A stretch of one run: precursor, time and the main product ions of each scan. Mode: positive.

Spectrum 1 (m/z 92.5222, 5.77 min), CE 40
56.9651 (49%)
58.9610 (15%)
59.9613 (4%)
60.9581 (100%)
71.0293 (10%)
84.9597 (17%)
90.0195 (12%)

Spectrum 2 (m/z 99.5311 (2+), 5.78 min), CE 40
56.9651 (100%)
58.5048 (5%)
67.5100 (42%)
76.5151 (56%)
77.0126 (5%)
79.0180 (25%)
85.5206 (17%)
86.0180 (5%)
87.0040 (7%)
88.0232 (31%)
97.0079 (5%)
113.9635 (4%)

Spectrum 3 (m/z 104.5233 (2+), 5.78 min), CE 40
56.9651 (100%)
58.0655 (47%)
60.0810 (14%)
60.9580 (52%)
61.0398 (11%)
67.5100 (30%)
69.5063 (32%)
76.5151 (32%)
78.5117 (32%)
79.0179 (10%)
84.9598 (52%)
86.0602 (8%)
86.9926 (9%)
88.0232 (8%)
90.0194 (8%)
91.0103 (15%)
102.9700 (10%)
123.0140 (34%)

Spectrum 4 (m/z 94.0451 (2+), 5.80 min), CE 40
56.9650 (13%)
59.5214 (20%)
64.9548 (13%)
68.5263 (11%)
71.0291 (100%)
71.5299 (6%)
80.0344 (36%)
80.5102 (4%)
84.9598 (10%)

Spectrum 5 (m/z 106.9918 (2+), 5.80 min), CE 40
56.9649 (11%)
60.9318 (9%)
64.9550 (8%)
79.0543 (21%)
88.9525 (20%)
97.0078 (100%)

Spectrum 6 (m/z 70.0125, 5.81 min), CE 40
56.9651 (100%)
67.5100 (34%)

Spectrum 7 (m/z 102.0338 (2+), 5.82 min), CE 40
56.9651 (100%)
58.5048 (7%)
67.5100 (40%)
76.5152 (55%)
79.0179 (28%)
84.9599 (13%)
85.5205 (6%)
88.0233 (33%)

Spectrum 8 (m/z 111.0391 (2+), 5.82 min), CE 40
56.9652 (100%)
58.5048 (11%)
67.5101 (41%)
70.0126 (6%)
76.5151 (56%)
77.0126 (7%)
79.0178 (62%)
85.5204 (14%)
86.0180 (6%)
87.0042 (32%)
88.0042 (12%)
88.0232 (77%)
96.0092 (6%)
97.0096 (15%)
97.0287 (10%)
113.9634 (9%)
115.9639 (5%)
131.9740 (7%)

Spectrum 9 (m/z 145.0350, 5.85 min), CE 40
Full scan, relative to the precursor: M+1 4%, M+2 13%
56.9651 (20%)
78.9971 (4%)
84.9597 (100%)
97.0077 (19%)
99.0032 (5%)
102.9705 (29%)
120.9807 (15%)
122.0191 (64%)

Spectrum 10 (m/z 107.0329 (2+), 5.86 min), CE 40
53.8299 (12%)
56.9650 (20%)
61.1555 (11%)
62.1054 (10%)
68.6942 (10%)
74.5413 (13%)
79.0543 (43%)
88.9528 (13%)
97.0078 (100%)
164.6521 (11%)
175.5871 (12%)

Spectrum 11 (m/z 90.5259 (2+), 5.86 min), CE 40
56.9651 (100%)
58.5048 (8%)
67.5100 (42%)
76.5152 (52%)
79.0179 (8%)
85.5206 (9%)
88.0231 (12%)

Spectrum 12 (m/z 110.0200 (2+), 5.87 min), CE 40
56.9651 (33%)
67.5100 (15%)
72.9370 (5%)
76.5152 (17%)
77.9989 (5%)
79.0178 (22%)
85.5201 (5%)
86.0062 (5%)
87.0041 (100%)
87.5050 (5%)
88.0040 (5%)
88.0233 (27%)
90.9479 (4%)
96.0095 (19%)
97.0098 (10%)
113.9635 (21%)
131.9742 (23%)

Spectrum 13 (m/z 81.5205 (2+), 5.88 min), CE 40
56.9651 (100%)
58.5049 (5%)
59.5214 (5%)
60.9580 (7%)
67.5100 (43%)
71.0291 (10%)
76.5151 (63%)
78.5118 (4%)
85.5204 (11%)

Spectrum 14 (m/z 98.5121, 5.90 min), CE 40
56.9651 (100%)
71.0493 (5%)
72.9371 (9%)
79.0179 (23%)
87.0040 (64%)
88.0231 (28%)
90.9476 (9%)
96.0094 (15%)
97.0080 (9%)

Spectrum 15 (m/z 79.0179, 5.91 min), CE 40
56.9651 (100%)
58.5048 (6%)
67.5100 (37%)
76.5151 (46%)

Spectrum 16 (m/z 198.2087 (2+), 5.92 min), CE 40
58.0655 (100%)
140.1431 (28%)
256.2746 (12%)

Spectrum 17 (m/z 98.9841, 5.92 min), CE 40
56.9651 (100%)
72.9373 (7%)
79.0179 (22%)
87.0040 (33%)
88.0232 (32%)
96.0094 (9%)
97.0091 (5%)
98.9841 (44%)

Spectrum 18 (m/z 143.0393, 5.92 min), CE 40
56.9426 (5%)
56.9651 (12%)
72.9373 (6%)
84.9597 (100%)
97.0078 (6%)
102.9704 (26%)
120.0234 (9%)
120.9807 (13%)
131.9739 (5%)

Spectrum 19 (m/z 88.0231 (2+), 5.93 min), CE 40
56.9651 (100%)
58.5048 (5%)
67.5100 (41%)
70.0651 (5%)
76.5152 (48%)
79.0179 (6%)
85.5205 (8%)
88.0233 (9%)

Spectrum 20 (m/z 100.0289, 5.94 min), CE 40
56.9651 (100%)
77.0129 (8%)
79.0179 (18%)
86.0180 (6%)
88.0231 (26%)
97.0092 (5%)

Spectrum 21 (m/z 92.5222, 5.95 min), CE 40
56.9651 (30%)
58.9610 (16%)
59.9612 (6%)
60.9580 (100%)
71.0294 (5%)
81.0143 (5%)
84.9595 (12%)
90.0198 (12%)

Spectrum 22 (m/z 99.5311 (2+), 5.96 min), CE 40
56.9651 (100%)
58.5048 (10%)
67.5100 (39%)
76.5153 (60%)
77.0129 (5%)
79.0178 (23%)
85.5206 (16%)
86.0180 (6%)
87.0040 (20%)
88.0231 (34%)
96.0095 (5%)
97.0095 (7%)
97.0282 (6%)
113.9637 (12%)
131.9739 (8%)

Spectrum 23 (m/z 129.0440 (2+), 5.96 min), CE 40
55.0547 (40%)
56.9651 (99%)
58.0653 (21%)
67.5099 (29%)
76.5151 (45%)
78.9970 (13%)
79.0180 (32%)
83.0491 (14%)
83.0854 (7%)
84.0444 (8%)
85.5206 (7%)
88.0232 (45%)
88.9527 (17%)
97.0077 (100%)
100.1114 (7%)
105.0035 (8%)
107.0010 (5%)
120.0235 (13%)

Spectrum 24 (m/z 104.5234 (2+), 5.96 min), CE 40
56.9651 (80%)
58.0290 (7%)
58.0654 (40%)
60.0810 (24%)
60.9580 (100%)
61.0398 (9%)
67.5100 (29%)
69.5066 (48%)
76.5151 (30%)
78.5116 (53%)
79.0180 (9%)
81.0144 (11%)
84.9600 (30%)
87.5167 (11%)
88.0232 (8%)
90.0198 (29%)
91.0103 (11%)
102.9705 (9%)

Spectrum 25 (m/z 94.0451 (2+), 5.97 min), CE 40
50.5161 (5%)
56.9651 (4%)
59.5213 (26%)
64.9548 (6%)
68.5265 (17%)
71.0292 (100%)
71.5299 (9%)
72.0279 (8%)
80.0345 (44%)
80.5349 (7%)

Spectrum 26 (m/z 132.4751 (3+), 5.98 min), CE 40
55.0546 (12%)
58.0655 (100%)
59.0688 (4%)
69.0702 (6%)
72.9372 (4%)
85.0887 (28%)
100.1119 (10%)
140.1431 (20%)
157.1702 (13%)

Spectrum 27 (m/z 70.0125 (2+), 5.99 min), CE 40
56.9651 (100%)
67.5100 (29%)
76.5153 (33%)

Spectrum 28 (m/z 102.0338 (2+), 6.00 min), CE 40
56.9651 (100%)
58.5048 (7%)
67.5100 (44%)
76.5151 (52%)
79.0180 (25%)
85.5205 (9%)
88.0232 (35%)
97.0286 (4%)

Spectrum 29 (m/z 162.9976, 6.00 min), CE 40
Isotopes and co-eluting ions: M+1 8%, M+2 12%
56.9651 (11%)
80.9450 (35%)
84.9597 (100%)
98.9556 (10%)
102.9703 (22%)
115.9703 (4%)
116.9661 (96%)
120.9809 (12%)
139.9820 (71%)

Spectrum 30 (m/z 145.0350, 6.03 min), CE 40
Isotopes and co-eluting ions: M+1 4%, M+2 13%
56.9651 (17%)
58.0655 (5%)
78.9969 (7%)
84.9597 (100%)
97.0078 (28%)
99.0036 (5%)
102.9704 (29%)
120.9807 (14%)
122.0192 (99%)

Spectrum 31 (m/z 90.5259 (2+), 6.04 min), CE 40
56.9651 (100%)
58.5049 (8%)
67.5100 (41%)
76.5152 (51%)
79.0179 (8%)
85.5206 (8%)
88.0233 (11%)

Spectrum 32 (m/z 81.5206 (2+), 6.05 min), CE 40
56.9651 (100%)
58.5048 (6%)
59.5215 (7%)
60.9580 (4%)
67.5100 (39%)
71.0293 (12%)
76.5152 (55%)
85.5206 (11%)

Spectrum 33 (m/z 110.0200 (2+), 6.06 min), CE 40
56.9651 (14%)
67.5100 (8%)
76.5151 (11%)
77.9988 (5%)
79.0180 (9%)
87.0040 (100%)
87.5057 (5%)
88.0043 (5%)
88.0232 (12%)
96.0095 (21%)
97.0095 (5%)
113.9635 (25%)
131.9740 (23%)

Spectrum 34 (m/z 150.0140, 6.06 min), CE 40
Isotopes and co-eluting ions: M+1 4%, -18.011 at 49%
90.9035 (8%)
97.0077 (16%)
99.0032 (52%)
122.0192 (100%)
125.9610 (8%)
128.0198 (9%)
150.0143 (48%)

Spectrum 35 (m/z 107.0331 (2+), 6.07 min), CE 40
51.3063 (65%)
53.8410 (68%)
56.9651 (78%)
60.9580 (78%)
88.9524 (94%)
97.0078 (100%)
137.0962 (73%)
138.8423 (72%)

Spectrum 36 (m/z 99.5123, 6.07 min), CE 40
56.9651 (100%)
72.9372 (5%)
77.0131 (4%)
79.0179 (14%)
87.0040 (22%)
88.0233 (26%)
96.0094 (8%)
97.0095 (5%)

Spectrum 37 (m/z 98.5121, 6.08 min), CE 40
56.9651 (93%)
71.0492 (5%)
72.9372 (16%)
79.0179 (21%)
87.0040 (100%)
88.0232 (26%)
90.9477 (13%)
96.0095 (31%)
97.0094 (10%)

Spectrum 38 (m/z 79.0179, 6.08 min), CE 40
56.9651 (100%)
58.5048 (5%)
67.5100 (37%)
76.5153 (45%)

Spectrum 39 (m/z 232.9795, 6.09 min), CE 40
74.0396 (47%)
84.9597 (84%)
90.0867 (56%)
107.9711 (43%)
166.9464 (46%)
211.0141 (85%)
212.0270 (54%)
229.0237 (100%)

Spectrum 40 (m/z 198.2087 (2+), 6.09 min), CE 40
58.0655 (100%)
140.1431 (25%)
256.2747 (11%)

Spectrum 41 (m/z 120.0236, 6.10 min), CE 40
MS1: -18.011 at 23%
56.9651 (10%)
60.9867 (5%)
61.0398 (20%)
78.9970 (12%)
84.9599 (27%)
97.0077 (100%)
102.9700 (4%)
120.0235 (70%)

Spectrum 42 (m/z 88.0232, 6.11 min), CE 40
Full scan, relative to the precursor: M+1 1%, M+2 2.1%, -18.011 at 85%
56.9651 (100%)
70.0652 (8%)
77.0128 (6%)
79.0182 (5%)
88.0235 (6%)

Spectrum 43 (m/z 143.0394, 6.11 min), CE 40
56.9651 (13%)
84.9597 (100%)
97.0077 (10%)
102.9704 (27%)
120.0235 (13%)
120.9807 (14%)

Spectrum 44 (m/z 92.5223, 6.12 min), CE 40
56.9651 (26%)
58.9612 (13%)
60.9580 (100%)
71.0293 (5%)
81.0144 (5%)
84.9598 (6%)
90.0198 (13%)

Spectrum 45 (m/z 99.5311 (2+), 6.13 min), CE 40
56.9651 (100%)
58.5049 (6%)
67.5101 (32%)
76.5151 (56%)
77.0129 (5%)
79.0180 (20%)
85.5207 (15%)
87.0041 (25%)
88.0233 (29%)
96.0095 (7%)
97.0286 (5%)
113.9635 (15%)
131.9745 (10%)

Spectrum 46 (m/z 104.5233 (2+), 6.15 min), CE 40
56.9651 (67%)
58.0655 (38%)
60.0810 (20%)
60.9581 (100%)
61.0398 (7%)
66.9690 (4%)
67.5100 (16%)
69.5066 (57%)
76.5152 (34%)
78.5118 (70%)
79.0180 (7%)
81.0142 (30%)
81.0597 (4%)
84.9597 (25%)
87.5167 (4%)
88.0232 (8%)
90.0197 (31%)
91.0103 (18%)

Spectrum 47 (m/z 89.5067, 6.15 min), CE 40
56.9651 (100%)
79.0177 (10%)
87.0041 (5%)

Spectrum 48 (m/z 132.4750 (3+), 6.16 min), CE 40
55.0547 (14%)
58.0655 (100%)
69.0701 (8%)
72.9372 (23%)
85.0887 (28%)
86.0966 (22%)
90.9478 (16%)
99.0033 (13%)
100.1119 (9%)
108.9581 (7%)
113.9635 (6%)
122.0193 (14%)
123.1171 (6%)
140.1430 (24%)
157.1702 (15%)

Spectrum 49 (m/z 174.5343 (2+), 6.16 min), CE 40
74.9307 (21%)
92.9001 (87%)
97.5424 (15%)
99.0033 (21%)
100.9550 (16%)
110.9110 (16%)
115.2651 (19%)
115.7111 (17%)
116.8777 (17%)
121.8035 (16%)
133.9269 (18%)
145.5713 (19%)
151.9375 (100%)
156.6016 (17%)
172.3548 (16%)
243.9518 (18%)
247.6136 (19%)

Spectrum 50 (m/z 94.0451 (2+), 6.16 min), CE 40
50.5161 (5%)
59.5214 (21%)
62.0238 (4%)
68.5266 (14%)
71.0291 (100%)
71.5297 (10%)
72.0281 (8%)
80.0344 (45%)
80.5349 (7%)
118.0348 (4%)

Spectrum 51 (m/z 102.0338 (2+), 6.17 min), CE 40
56.9651 (100%)
58.5049 (8%)
67.5100 (43%)
76.5151 (51%)
79.0179 (26%)
85.5206 (9%)
88.0232 (39%)

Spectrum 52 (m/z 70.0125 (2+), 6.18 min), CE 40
56.9651 (100%)
59.5587 (4%)
60.0269 (4%)
61.0355 (4%)
67.5100 (57%)
73.2993 (5%)
76.5152 (41%)
85.5206 (6%)
125.1521 (5%)

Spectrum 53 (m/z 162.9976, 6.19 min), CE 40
56.9650 (10%)
80.9450 (34%)
84.9598 (71%)
98.9555 (5%)
102.9704 (18%)
116.9662 (100%)
120.9807 (10%)
139.9822 (61%)
140.0299 (5%)

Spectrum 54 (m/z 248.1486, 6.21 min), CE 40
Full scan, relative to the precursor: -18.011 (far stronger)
58.7924 (87%)
75.7179 (90%)
93.7991 (84%)
101.2899 (88%)
124.0862 (100%)
124.3995 (97%)

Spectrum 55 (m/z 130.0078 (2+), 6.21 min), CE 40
56.0499 (13%)
56.9651 (11%)
71.9295 (7%)
83.0603 (6%)
84.0444 (20%)
85.0761 (7%)
87.0040 (77%)
88.9528 (19%)
96.0095 (20%)
97.0076 (100%)
98.5118 (6%)
103.0543 (16%)
107.9503 (7%)
120.0235 (11%)
125.9611 (19%)
131.9741 (15%)
172.9534 (7%)
190.9623 (16%)

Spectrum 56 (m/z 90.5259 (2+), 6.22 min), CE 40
56.9651 (100%)
58.5049 (6%)
67.5100 (43%)
76.5152 (50%)
79.0178 (9%)
85.5205 (9%)
88.0233 (12%)

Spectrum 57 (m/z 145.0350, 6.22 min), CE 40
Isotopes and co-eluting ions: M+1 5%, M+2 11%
56.9652 (10%)
78.9971 (6%)
84.9598 (67%)
97.0078 (29%)
99.0032 (4%)
102.9705 (19%)
120.9809 (8%)
122.0192 (100%)

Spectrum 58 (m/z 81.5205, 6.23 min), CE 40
56.9651 (100%)
71.0292 (14%)

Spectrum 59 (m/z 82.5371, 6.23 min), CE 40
56.9651 (81%)
60.0218 (5%)
71.0293 (100%)
72.0279 (5%)
77.0084 (4%)
80.0346 (49%)

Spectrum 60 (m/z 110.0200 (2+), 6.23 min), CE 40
56.9651 (9%)
67.5100 (5%)
72.9371 (4%)
76.5151 (7%)
77.9987 (4%)
79.0179 (6%)
87.0040 (100%)
87.5059 (6%)
88.0232 (8%)
96.0094 (20%)
97.0094 (5%)
113.9635 (24%)
131.9740 (23%)

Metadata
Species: Canis lupus familiaris
MS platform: Thermo Q Exactive Orbitrap
Material: serum
Sample: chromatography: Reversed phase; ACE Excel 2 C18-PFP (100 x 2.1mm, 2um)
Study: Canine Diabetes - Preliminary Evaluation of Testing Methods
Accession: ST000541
